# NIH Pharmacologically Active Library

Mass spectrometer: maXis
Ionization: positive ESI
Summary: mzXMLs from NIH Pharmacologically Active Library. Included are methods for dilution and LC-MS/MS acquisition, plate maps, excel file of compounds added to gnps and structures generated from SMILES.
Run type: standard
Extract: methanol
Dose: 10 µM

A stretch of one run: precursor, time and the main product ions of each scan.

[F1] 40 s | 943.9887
mz,intensity
208.9810,98
480.9865,98
482.7954,100
496.8071,70
507.9777,83
590.2488,94
626.4895,28
629.0528,35
643.2190,78
687.1335,80
728.0285,98
728.2594,41
735.0914,65
772.6870,74
774.6080,72
908.5028,67
922.0209,37

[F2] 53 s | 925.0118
mz,intensity
321.9225,4
453.9512,3
677.9708,7
678.9717,5
789.9872,13
790.9878,3
921.6136,3
922.0109,100
923.0079,40

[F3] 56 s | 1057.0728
mz,intensity
136.0730,18
437.4637,10
482.1308,12
548.8778,12
688.8510,10
714.9411,17
721.0743,11
740.7034,15
856.5409,25
943.9904,100
944.5546,13
944.9592,11
945.0073,19
945.8641,16
946.0018,16
1021.9163,9
1035.0397,17
1038.9109,12

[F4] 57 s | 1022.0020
mz,intensity
221.0923,19
223.8502,24
264.1231,20
410.7072,18
670.5345,19
675.0363,16
688.9662,26
755.8995,17
782.7505,33
805.0532,32
828.5741,23
830.6896,20
883.9427,25
943.9780,100
944.0780,21
944.9991,74
946.0077,24
947.0035,21

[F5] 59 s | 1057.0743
mz,intensity
54.9109,29
136.0736,46
137.0749,22
154.0896,41
415.1065,21
509.2256,31
776.3819,24
782.6447,22
805.4541,20
901.0076,24
941.3401,26
943.9955,100
944.9839,21
946.0052,32
947.0217,23
960.9088,24
977.8697,21
1003.1448,33

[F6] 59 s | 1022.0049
mz,intensity
101.0051,37
103.0719,36
136.0701,28
226.9519,28
455.8620,34
490.9200,39
516.1343,52
519.4904,30
528.6349,34
577.7004,29
620.7589,28
628.7684,34
687.0711,28
803.6363,28
897.9454,31
943.9946,100
945.0322,30
1001.9537,29

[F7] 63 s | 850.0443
mz,intensity
249.9122,39
388.8404,28
431.9858,32
443.7848,34
451.9605,36
471.4225,43
471.9628,29
508.0089,30
563.9480,38
592.6641,30
635.9654,26
655.9819,25
675.9841,36
695.9894,25
698.6962,32
808.0026,100
808.3257,28
809.0067,27

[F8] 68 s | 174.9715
mz,intensity
51.0718,32
110.0609,49
116.9303,34
117.0271,23
134.9393,42
138.9483,100
138.9712,47
139.9513,25
156.9604,44
158.9700,38
174.9754,74

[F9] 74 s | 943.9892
mz,intensity
120.9897,25
135.0065,26
147.9917,19
273.9493,33
274.9781,18
511.8747,16
565.9543,21
618.3661,31
657.9976,26
668.8040,15
704.6597,18
705.7469,34
723.6532,18
744.6581,25
786.5585,19
789.9505,23
902.0058,18
943.9832,100

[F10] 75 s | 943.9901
mz,intensity
187.0482,24
541.6650,15
576.9545,15
580.7711,20
608.1584,15
658.0129,12
659.8113,14
664.9543,15
666.1661,24
760.0916,10
800.6601,11
814.6142,13
819.4329,16
872.0534,18
902.0245,14
922.0153,23
930.3441,11
943.9932,100

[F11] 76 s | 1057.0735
mz,intensity
136.0703,34
208.9005,17
377.8594,15
499.9042,15
555.1397,14
678.0339,17
738.7280,13
790.8850,10
855.8775,12
922.0395,17
942.7454,15
943.5818,12
943.9917,100
944.9559,33
945.0026,27
946.0116,18
965.7398,13
1036.7828,18

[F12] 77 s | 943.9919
mz,intensity
136.0724,35
226.9069,47
393.1382,15
485.8177,37
487.7894,22
546.7025,22
546.9351,21
637.6482,29
639.9773,25
667.1113,35
690.5081,23
742.6711,34
749.0037,18
750.9659,40
903.0039,35
918.8326,40
922.0632,27
943.9982,100

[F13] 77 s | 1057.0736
mz,intensity
136.0723,59
137.0912,15
139.0511,16
158.9651,14
162.0870,14
563.9718,12
683.6788,14
824.9569,12
896.1746,12
915.4511,13
921.2656,17
941.0040,15
943.9849,100
944.9875,26
948.5105,12
1013.9279,12
1021.9355,21
1040.0084,14

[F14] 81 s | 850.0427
mz,intensity
89.0475,18
175.9932,18
301.2032,17
305.9402,19
360.0222,20
360.4377,15
411.9574,25
460.9926,15
558.7513,15
631.3760,15
675.9844,19
694.0218,16
696.0419,15
735.7228,21
807.6848,16
808.0013,100
809.0026,26
811.1407,15

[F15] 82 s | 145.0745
mz,intensity
92.0551,30
104.0517,31
117.0546,77
118.0760,40
145.0761,100

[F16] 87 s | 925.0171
mz,intensity
250.9077,4
321.9302,4
565.9662,4
677.9789,9
789.9993,14
790.9924,6
922.0091,100
923.0130,33

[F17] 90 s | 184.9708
mz,intensity
97.9664,100
106.9615,46
108.9966,45
115.0505,45
120.9564,42
124.9683,43
134.9719,46
174.9888,41

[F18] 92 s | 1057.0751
mz,intensity
106.9201,23
132.9926,32
133.9814,27
136.0723,100
137.0742,26
154.0844,24
405.3625,22
554.7355,28
678.9763,25
726.4442,25
728.8388,28
773.0181,19
811.7182,23
881.7888,23
943.9926,85
944.9982,36
946.0260,41
1021.9216,23

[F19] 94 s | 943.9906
mz,intensity
133.9769,17
217.9602,14
371.2182,9
395.4775,15
424.4852,14
451.4942,18
502.7556,12
589.3153,18
677.6908,14
702.9109,16
735.3281,14
765.7805,13
789.9828,12
816.3010,14
829.2033,17
830.4073,14
852.0316,14
943.9871,100

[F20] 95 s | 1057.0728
mz,intensity
114.1002,19
134.9995,19
136.0730,20
137.0796,26
461.0055,17
466.5176,26
514.1646,22
564.4824,33
712.2031,20
838.8724,20
928.2564,17
943.7169,17
943.9969,100
944.9962,37
947.0093,18
993.4474,19
1011.9135,19
1014.0356,20

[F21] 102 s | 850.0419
mz,intensity
237.9605,24
266.9317,27
424.8589,25
431.9445,32
477.5530,23
479.3859,21
524.0001,31
544.9680,29
583.9745,28
632.9025,26
635.9656,32
668.7574,25
675.9930,24
695.9528,24
808.0007,100
808.2537,29
808.9667,23
809.0196,38

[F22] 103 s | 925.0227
mz,intensity
247.9292,4
256.9658,4
321.9267,5
433.9384,5
565.9582,8
566.9490,3
677.9753,9
678.9755,5
789.9927,15
790.9860,4
922.0103,100
923.0170,36
925.0229,3

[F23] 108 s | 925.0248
mz,intensity
321.9313,5
565.9611,4
677.9794,9
789.9904,14
922.0087,100
923.0070,28

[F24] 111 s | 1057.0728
mz,intensity
134.9950,19
136.0705,29
137.0750,13
259.7200,12
262.3246,9
274.0317,17
406.7550,13
429.4748,13
516.8130,11
606.1577,12
727.9539,9
757.9369,11
897.1230,16
943.8032,9
943.9894,100
944.2313,14
945.0005,21
947.9964,9

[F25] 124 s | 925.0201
mz,intensity
433.9490,4
545.9416,3
565.9633,7
677.9709,11
678.9796,5
789.9924,18
791.0012,6
920.8611,3
922.0102,100
923.0129,28
925.0259,3

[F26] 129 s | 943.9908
mz,intensity
446.7672,27
448.8521,27
453.9477,14
458.4624,25
476.7404,19
480.9869,21
507.4668,12
543.7657,16
652.7598,28
689.0502,27
784.7067,19
789.9843,20
825.4722,18
907.1483,12
922.0096,21
943.9973,100

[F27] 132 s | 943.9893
mz,intensity
241.1057,13
259.0498,20
319.3338,13
373.2039,15
438.8720,17
443.4832,13
498.4721,14
538.8243,17
576.7679,17
631.7964,13
639.3331,22
670.4210,14
680.8508,15
696.6935,19
820.9317,12
853.2938,12
902.9959,13
943.9915,100

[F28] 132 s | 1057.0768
mz,intensity
107.9621,11
129.0583,17
136.0734,82
187.1625,9
299.9266,8
472.9191,9
683.8819,12
711.8686,9
772.0013,9
855.0797,11
925.0817,9
943.9860,100
944.9933,50
960.7782,11
1002.9556,10
1013.0219,9
1039.8994,9
1041.9286,9

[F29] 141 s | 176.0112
mz,intensity
106.9901,32
116.9743,100
133.9748,30
138.9502,40

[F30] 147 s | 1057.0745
mz,intensity
76.9604,22
107.0047,13
136.0733,69
137.0773,26
139.0018,19
154.0797,22
444.8549,20
549.5031,22
556.7775,13
798.7294,24
943.9786,75
943.9927,100
944.3655,22
944.9978,38
945.5647,14
946.1584,15
982.2689,15
1006.9688,12

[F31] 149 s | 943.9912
mz,intensity
136.0725,22
158.9652,21
390.9080,18
395.4861,15
442.4822,26
442.9890,16
484.9148,20
513.8445,10
620.7889,18
701.6568,17
705.6113,13
714.9099,15
794.7016,9
843.6877,11
861.7514,10
880.2545,20
933.0052,18
943.9961,100

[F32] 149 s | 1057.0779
mz,intensity
136.0733,100
199.0039,15
460.8435,15
520.6345,14
535.5540,14
576.8161,18
657.9569,14
719.5793,15
736.3391,17
784.7958,15
860.7175,23
897.2899,18
943.7615,22
943.9977,86
944.9953,29
945.3264,15
946.0071,15
969.5664,15

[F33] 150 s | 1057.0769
mz,intensity
105.9532,12
136.0535,12
136.0708,69
137.0727,34
545.8237,11
600.6233,17
652.0227,17
676.9928,16
689.8447,10
757.7014,8
797.2062,15
822.5527,11
830.9711,11
847.6584,10
943.9838,100
944.9992,45
945.1735,10
945.9797,21

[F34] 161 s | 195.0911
mz,intensity
57.0583,28
60.0124,17
92.0513,33
116.9046,27
138.9596,29
141.1573,25
152.0384,22
156.9691,34
162.1859,27
174.9704,12
178.0722,24
195.0915,100

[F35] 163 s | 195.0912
mz,intensity
46.0038,15
96.0837,12
114.9117,12
120.9525,12
136.0794,12
138.9690,18
142.9982,13
152.8985,11
152.9453,15
155.0869,14
156.9600,32
158.1831,18
167.0784,14
174.9650,14
177.0775,15
183.7905,13
192.0766,16
195.0929,100

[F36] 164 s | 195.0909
mz,intensity
92.0453,22
94.0769,22
106.9284,11
138.9516,21
170.0167,15
176.9530,19
195.0907,100

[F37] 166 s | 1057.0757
mz,intensity
107.9601,22
136.0713,24
138.0531,19
297.2304,13
512.3340,13
639.6957,14
642.6793,14
713.4575,16
743.4257,13
795.3187,13
805.2227,13
863.6745,14
894.9778,17
916.7709,14
943.9908,100
945.0062,21
945.9851,13
946.3667,13

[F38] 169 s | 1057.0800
mz,intensity
133.9816,18
136.0705,100
138.0577,18
141.0610,18
320.1523,15
673.5836,19
677.9764,16
698.8173,16
751.8496,17
753.0999,17
759.2627,15
783.8753,21
879.9788,17
887.4727,16
943.8145,15
943.9864,70
945.0060,20
946.0069,15

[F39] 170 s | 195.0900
mz,intensity
64.9869,5
66.0340,6
66.9673,5
89.0531,6
92.0489,6
94.0634,8
115.0979,6
122.0318,8
133.0502,5
135.9772,5
138.9526,6
156.0650,6
156.9659,6
167.0736,13
172.0732,5
176.1570,6
187.0999,6
195.0897,100

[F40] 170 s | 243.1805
mz,intensity
93.0681,9
95.0796,9
100.9391,9
101.0222,12
102.0915,100
103.0946,25
105.0678,10
116.1096,12
120.9525,9
121.1047,11
123.1168,63
124.1142,17
128.1066,21
138.0671,9
144.0044,12
145.0500,9
167.9624,10
168.0501,9

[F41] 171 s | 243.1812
mz,intensity
66.9283,8
101.0231,13
102.0924,100
103.0959,14
108.0906,8
116.0282,8
121.0963,10
123.1145,40
124.1151,14
128.1070,10
130.1587,9
165.0628,8
168.9260,9
184.1737,8
185.2235,7
186.0742,8
199.1134,7
202.1157,7

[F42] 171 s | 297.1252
mz,intensity
57.0508,24
117.0574,24
132.0773,18
135.1361,32
147.8392,21
159.1082,32
159.1811,23
160.0755,66
161.0835,100
162.0883,25
175.9907,35
183.0978,24
220.1286,30
238.8365,23
240.0645,63
242.0691,37
254.9181,31
266.0838,22

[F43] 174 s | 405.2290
mz,intensity
147.0657,31
153.9659,33
159.0729,35
160.0699,29
162.0920,48
176.1094,35
182.0488,37
187.0806,34
188.0956,53
189.0569,29
230.1231,38
233.1341,29
254.0193,32
285.8393,29
319.0385,40
331.9325,32
336.0318,34
405.2322,100

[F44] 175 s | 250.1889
mz,intensity
74.9569,11
95.0835,16
102.0910,40
107.9332,11
116.1085,100
117.1091,10
123.1155,57
124.1296,11
128.1074,18
129.1036,10
136.0674,13
141.1076,10
142.1217,16
145.0458,11
145.0860,10
148.0789,12
184.0200,9
216.9333,11

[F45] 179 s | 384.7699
mz,intensity
100.0113,23
102.0927,100
110.0964,27
116.1053,15
123.1159,19
128.1089,19
145.0482,22
184.1738,15
201.0868,15
202.1063,36
202.1330,21
260.9785,23
264.8739,19
276.9054,18
279.1888,16
284.1693,21
321.0289,21
324.2070,15

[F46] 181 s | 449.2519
mz,intensity
67.9153,19
136.1768,19
160.0750,42
160.1164,19
174.0896,20
176.1120,24
188.1222,18
189.1378,33
200.1025,32
214.0843,22
216.9801,19
217.1325,20
218.1371,21
245.1276,100
246.9132,21
275.0298,47
285.0135,29
446.2495,21

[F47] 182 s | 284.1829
mz,intensity
102.0861,51
103.0577,59
113.0566,60
123.1137,84
126.0528,44
136.0654,40
145.0500,59
145.0716,49
171.0668,39
171.1032,100
183.1125,98
197.9354,42
202.1025,61
203.1184,58
209.9142,39
221.1218,39
222.9130,40
272.1271,40

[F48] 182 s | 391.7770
mz,intensity
81.0163,49
101.0191,51
105.0127,54
116.1039,57
117.1025,53
123.1358,42
195.0860,42
200.1481,66
215.0639,52
269.1069,46
271.1204,87
284.1794,44
285.1869,42
289.7832,42
299.1136,48
300.1287,100
301.1307,43
386.2622,41

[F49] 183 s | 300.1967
mz,intensity
49.0789,18
91.0552,17
99.0432,28
101.0270,17
102.0901,48
116.1029,34
123.1193,25
143.0928,25
145.0506,38
156.8765,19
159.0598,20
170.0842,19
202.1048,100
216.1206,27
228.1209,17
228.1437,20
252.1385,17
271.1168,28

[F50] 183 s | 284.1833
mz,intensity
49.9487,15
87.0213,12
96.0856,14
99.0434,12
100.0452,12
121.0575,14
123.1155,35
143.0958,13
145.0483,74
180.9280,12
183.1093,12
202.1065,100
203.1090,32
228.1212,13
243.1434,12
246.1476,12
254.1399,13
270.9169,12

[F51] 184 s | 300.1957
mz,intensity
59.0617,39
99.0414,37
102.0906,100
116.1067,35
123.1163,41
145.0491,61
159.0643,36
162.9116,34
170.0739,34
172.0888,38
202.1060,48
203.1072,60
213.8690,34
216.1151,68
217.1267,36
227.1348,45
241.2355,40
272.1239,55

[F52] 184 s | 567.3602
mz,intensity
97.8535,36
124.1246,48
145.0488,38
166.1564,40
189.1446,45
201.1575,40
202.1061,82
203.1098,49
228.1225,40
284.8577,48
285.2072,48
293.9316,55
324.2180,49
351.3440,57
362.1858,48
367.2335,37
485.2845,71
567.3642,100

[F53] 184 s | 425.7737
mz,intensity
67.9104,31
123.1174,59
143.0887,64
145.0468,52
156.1017,35
184.1009,34
184.1300,37
202.1056,100
228.1177,50
228.1468,33
243.1404,37
297.6820,35
304.1883,37
312.2635,31
313.8764,32
324.2244,44
327.2263,35
385.7215,33

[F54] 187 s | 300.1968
mz,intensity
46.9988,21
77.9906,29
95.0487,21
102.0918,83
103.1044,26
111.0803,24
115.0399,32
123.1157,34
126.0530,21
128.1060,20
145.0472,100
155.1936,24
159.0638,78
169.0969,20
193.1264,26
202.1060,53
213.9973,24
217.1299,25

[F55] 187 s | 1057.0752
mz,intensity
136.0720,77
137.0704,21
376.2944,17
427.8802,22
476.7710,20
596.9804,17
703.7360,19
769.7530,19
783.7037,17
923.6122,21
943.9905,100
944.9593,31
944.9727,29
945.0048,19
945.0238,35
945.3329,18
977.9578,24
1020.3403,22

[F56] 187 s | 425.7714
mz,intensity
54.9286,17
114.0982,24
123.1154,37
124.1230,22
143.0912,21
145.0448,17
145.0513,19
162.0720,21
184.1332,100
200.0611,20
202.1099,48
228.1271,18
235.1384,18
245.1591,17
284.1830,46
284.3174,24
285.1819,50
362.0688,18

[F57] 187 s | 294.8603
mz,intensity
73.0292,23
99.0434,62
102.0861,25
115.0590,23
123.1154,100
126.0530,26
127.0584,25
133.0526,27
143.0922,42
145.0491,73
156.1049,24
159.0636,44
169.1022,26
183.1060,31
188.0405,23
201.9630,25
202.1068,63
227.1392,42

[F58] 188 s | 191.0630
mz,intensity
53.0160,25
54.0427,42
91.0401,31
106.0618,31
116.0518,31
116.9283,32
117.0617,31
118.0588,26
137.0121,36
148.0233,24
149.0810,23
150.0863,39
175.0318,100
176.0424,48
177.0273,21
177.1386,15
178.0032,14
191.0660,26

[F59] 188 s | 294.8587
mz,intensity
99.0424,67
102.0906,100
123.1169,37
125.0672,29
126.0508,26
143.0914,97
145.0506,47
146.0515,23
156.1074,25
157.0139,22
159.0645,39
184.1648,25
187.1109,23
202.1048,95
216.1210,35
227.1393,49
246.1604,25
284.1814,22

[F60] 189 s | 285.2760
mz,intensity
62.9857,19
63.0110,30
101.0252,19
102.0923,23
108.0780,21
123.1167,28
127.0494,19
143.0914,27
145.0476,100
145.0813,24
148.0645,21
169.0942,17
200.1061,18
202.1052,20
213.0811,17
228.1158,25
244.1223,25
273.1923,19
